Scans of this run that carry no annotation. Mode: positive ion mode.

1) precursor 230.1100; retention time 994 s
66.0284	42
82.0710	95
102.9424	43
107.0588	109
107.0670	140
108.0815	51
123.0947	61
124.0828	128
131.0644	211
144.0668	83
148.0876	999
148.1018	129
149.0710	216
149.0794	172
149.0928	137
157.0588	57
170.1037	40
172.0774	48
172.0863	77
172.0958	58
173.0768	48
189.1140	259
190.0997	74
190.1091	60
212.0927	74
213.1226	137
228.1345	43

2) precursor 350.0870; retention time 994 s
145.0127	276
173.0414	230
178.9013	199
182.8593	215
182.8718	299
195.1212	307
204.8686	245
211.0105	307
214.8571	253
216.9678	184
219.1892	192
220.8900	347
222.8441	859
223.1634	184
226.9065	322
228.8621	314
229.1702	192
234.8723	353
247.8776	338
250.1029	222
251.0973	322
252.0505	222
267.8926	575
268.0611	999
268.0728	770
269.0674	391
291.8958	184
311.1295	215

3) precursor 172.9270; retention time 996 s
80.9961	74
88.0181	648
90.9060	280
90.9400	60
90.9803	999
92.9759	51
103.0635	60
104.0074	71
105.0464	63
107.0054	66
112.9533	51
114.0548	51
120.0815	51
132.0559	51
133.0610	54
144.0676	66
159.1062	111

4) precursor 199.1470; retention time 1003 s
71.9289	168
72.9367	743
72.9790	43
72.9865	91
73.9404	57
73.9446	67
73.9507	49
80.9479	41
89.9383	166
89.9433	469
90.9563	66
96.9618	999
106.9480	53
112.9559	41
113.9592	89
113.9716	180
116.9267	233
116.9769	480
117.9313	320
117.9376	593
120.9539	56
122.9393	90
122.9589	55
124.8920	60
140.9535	305
140.9663	70

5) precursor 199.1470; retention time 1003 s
55.9358	196
71.9335	245
72.9377	699
72.9823	68
72.9878	45
72.9944	40
88.9807	52
89.9415	48
96.9626	999
98.9646	54
115.9986	73
116.9254	175
116.9350	44
116.9773	569
117.9360	782
120.9588	82
122.9485	204
123.0374	42
128.0699	89
140.9606	127
141.9617	47

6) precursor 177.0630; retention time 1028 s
55.9365	101
55.9405	57
71.9274	118
71.9317	218
72.9392	999
72.9874	55
87.0090	52
89.9383	198
89.9441	464
90.9768	63
96.9600	66
97.9552	58
97.9698	72
97.9769	110
112.9606	121
113.9622	63
114.9400	61
116.9210	63
116.9267	60
117.9361	597
118.0532	87
120.9522	61
129.9997	52

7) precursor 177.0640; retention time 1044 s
56.9357	80
60.9858	41
71.9259	63
71.9318	167
71.9913	46
72.9382	999
72.9440	288
73.9492	55
89.9340	41
89.9447	276
90.9771	41
96.9553	41
96.9630	84
97.9655	46
106.0741	46
113.9649	64
116.0080	46
116.9241	264
117.9370	405
120.9531	57
122.9412	41
124.8984	41
134.0714	41
134.0943	43
149.0984	46

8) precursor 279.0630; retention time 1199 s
173.0533	101
201.0467	999
202.0451	93

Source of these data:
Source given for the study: cover crops
Preparation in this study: Root exudates analyzed by UPLC coupled to Xevo G2-XS Q-TOF mass spectrometer in fast DDA mode.
Material: root exudate
Project: CoverCrop RootExudates LCMS/MS DDA
